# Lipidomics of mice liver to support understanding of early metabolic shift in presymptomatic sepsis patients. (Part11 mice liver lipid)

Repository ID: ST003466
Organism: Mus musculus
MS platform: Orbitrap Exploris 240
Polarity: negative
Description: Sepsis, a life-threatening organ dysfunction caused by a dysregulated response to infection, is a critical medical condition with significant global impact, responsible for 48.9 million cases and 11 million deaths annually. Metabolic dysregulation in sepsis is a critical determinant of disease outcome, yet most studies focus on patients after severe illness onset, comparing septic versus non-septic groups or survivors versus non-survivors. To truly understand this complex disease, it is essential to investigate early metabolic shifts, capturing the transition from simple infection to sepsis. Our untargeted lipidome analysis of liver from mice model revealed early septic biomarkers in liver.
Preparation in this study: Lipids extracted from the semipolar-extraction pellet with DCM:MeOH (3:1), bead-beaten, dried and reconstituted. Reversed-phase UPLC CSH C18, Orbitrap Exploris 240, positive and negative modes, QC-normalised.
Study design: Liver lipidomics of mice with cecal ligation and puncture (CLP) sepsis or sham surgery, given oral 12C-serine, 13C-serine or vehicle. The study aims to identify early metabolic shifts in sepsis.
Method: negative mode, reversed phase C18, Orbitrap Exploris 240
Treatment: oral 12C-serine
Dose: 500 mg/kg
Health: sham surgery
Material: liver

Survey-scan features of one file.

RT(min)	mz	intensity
5.70	864.531	2.3e5
5.70	1081.476	1.4e5
5.71	858.070	2.9e5
5.71	878.032	2.5e5
5.71	902.114	2.1e5
5.72	779.115	6.5e5
5.72	828.479	6.0e5
5.72	810.507	5.3e5
5.72	890.449	3.5e5
5.72	954.502	3.3e5
5.72	955.124	3.2e5
5.72	494.245	2.7e5
5.72	1022.490	2.4e5
5.72	793.136	2.1e5
5.72	804.479	1.8e5
5.73	857.131	1.2e6
5.73	892.531	6.0e5
5.73	655.067	4.1e5
5.73	346.018	3.5e5
5.73	801.119	2.9e5
5.73	958.437	2.2e5
5.73	814.515	2.1e5
5.73	228.960	1.9e5
5.73	607.328	1.9e5
5.73	896.466	1.9e5
5.73	901.505	1.7e5
5.73	306.937	1.7e5
5.73	808.139	1.5e5
5.73	653.088	1.2e5
5.74	817.158	1.1e6
5.74	861.105	4.7e5
5.74	727.107	4.6e5
5.74	728.108	3.5e5
5.74	729.108	2.7e5
5.74	748.117	2.7e5
5.74	960.519	1.9e5
5.75	855.133	3.8e5
5.75	853.135	3.3e5
5.75	880.153	2.8e5
5.75	249.978	2.2e5
5.75	207.837	2.0e5
5.75	951.136	1.9e5
5.75	919.075	1.6e5
5.75	215.868	1.5e5
5.75	254.957	1.5e5
5.75	225.897	1.2e5
5.76	979.130	5.2e5
5.76	657.066	1.9e5
5.78	1038.078	6.1e5
5.78	848.040	5.4e5
5.78	850.038	4.7e5
5.78	838.011	4.2e5
5.78	954.051	3.3e5
5.78	952.050	2.9e5
5.78	842.006	2.1e5
5.78	962.080	2.0e5
5.78	944.020	1.8e5
5.78	964.079	1.6e5
5.78	239.949	1.4e5
5.79	341.049	4.5e5
5.81	956.151	1.0e6
5.81	935.125	4.2e5
5.81	849.111	4.2e5
5.81	952.139	3.9e5
5.81	985.049	3.0e5
5.81	984.051	2.7e5
5.81	983.051	2.6e5
5.81	1055.130	2.6e5
5.81	983.126	1.7e5
5.81	1059.108	1.2e5
5.82	965.157	2.3e5
5.83	1028.049	8.7e5
5.83	1020.018	5.0e5
5.83	1018.020	3.9e5
5.83	1041.078	2.4e5
5.83	508.876	1.7e5
5.83	821.114	1.4e5
5.83	1053.134	1.3e5
5.85	808.513	3.2e5
5.85	741.153	3.0e5
5.86	821.122	1.5e5
5.87	778.044	7.8e5
5.87	788.073	5.6e5
5.87	782.041	3.5e5
5.87	770.013	2.4e5
5.87	205.840	1.8e5
5.87	768.015	1.7e5
5.87	798.101	1.7e5
5.88	927.521	1.6e5
5.90	819.130	1.8e5
5.91	836.544	6.7e5
5.91	892.084	2.1e5
5.91	894.083	2.0e5
5.91	235.926	1.8e5
5.93	939.161	8.2e5
5.93	1196.434	1.3e5
5.94	869.005	8.5e5
5.94	803.553	4.3e5
5.94	325.184	2.2e5
5.94	920.479	2.2e5
5.94	988.462	1.4e5
5.94	877.116	1.4e5
5.94	952.490	1.3e5
5.95	831.112	8.3e5
5.95	998.489	5.4e5
5.95	815.140	5.4e5
5.95	816.141	4.5e5
5.95	833.034	2.9e5
5.95	835.033	2.6e5
5.95	853.509	1.9e5
5.95	884.502	1.8e5
5.95	908.110	1.6e5
5.95	938.042	1.5e5
5.95	744.177	1.5e5
5.95	826.060	1.5e5
5.95	940.041	1.3e5
5.96	930.501	8.2e5
5.96	1487.285	6.6e5
5.96	671.099	5.1e5
5.96	936.517	4.9e5
5.96	905.113	4.9e5
5.96	909.088	3.8e5
5.96	817.533	2.1e5
5.96	1128.446	2.0e5
5.96	833.163	1.3e5
5.97	790.515	6.3e5
5.97	802.122	4.4e5
5.97	903.117	3.5e5
5.97	828.154	3.1e5
5.97	1066.476	2.6e5
5.97	902.113	2.2e5
5.97	930.012	2.0e5
5.97	653.088	1.9e5
5.97	1004.507	1.9e5
5.97	1060.459	1.7e5
5.97	271.007	1.4e5
5.98	749.133	3.6e5
5.98	852.507	3.4e5
5.98	858.503	2.7e5
5.98	834.034	2.3e5
5.98	835.108	2.0e5
5.98	914.523	1.7e5
5.98	928.014	1.6e5
5.98	231.932	1.2e5
6.00	1067.114	1.5e5
6.00	1069.104	1.4e5
6.03	299.002	6.2e5
6.03	207.976	2.6e5
6.03	204.974	2.2e5
6.04	953.122	9.6e5
6.04	252.996	2.5e5
6.04	987.539	2.3e5
6.04	855.044	1.6e5
6.04	935.529	1.3e5
6.05	817.151	6.9e5
6.05	856.041	2.4e5
6.05	1116.492	1.9e5
6.05	829.114	1.7e5
6.06	746.170	1.2e6
6.06	864.070	5.3e5
6.06	840.531	4.5e5
6.06	874.100	3.1e5
6.06	768.189	2.5e5
6.06	901.579	2.2e5
6.06	867.550	2.2e5
6.06	908.517	2.1e5
6.06	602.481	1.6e5
6.07	969.102	1.1e6
6.07	979.132	7.3e5
6.07	986.534	4.5e5
6.07	1048.505	4.1e5
6.07	773.204	3.5e5
6.08	980.516	6.9e5
6.08	892.532	3.8e5
6.08	567.088	3.8e5
6.08	854.494	3.4e5
6.08	775.202	2.1e5
6.08	1105.139	1.8e5
6.09	683.172	1.1e6
6.09	999.161	7.7e5
6.09	596.121	3.6e5
6.09	902.522	3.0e5
6.10	997.160	9.8e5
6.10	201.071	6.9e5
6.10	953.176	6.2e5
6.10	920.184	3.9e5
6.10	919.183	3.9e5
6.10	922.179	3.5e5
6.11	874.180	4.7e5
6.11	639.127	3.7e5
6.11	948.115	3.5e5
6.12	946.203	1.2e6
6.12	945.204	1.2e6
6.12	316.075	8.7e5
6.12	911.193	7.3e5
6.12	989.209	6.8e5
6.12	991.194	5.7e5
6.12	862.557	5.1e5
6.12	938.213	3.4e5
6.12	227.495	3.3e5
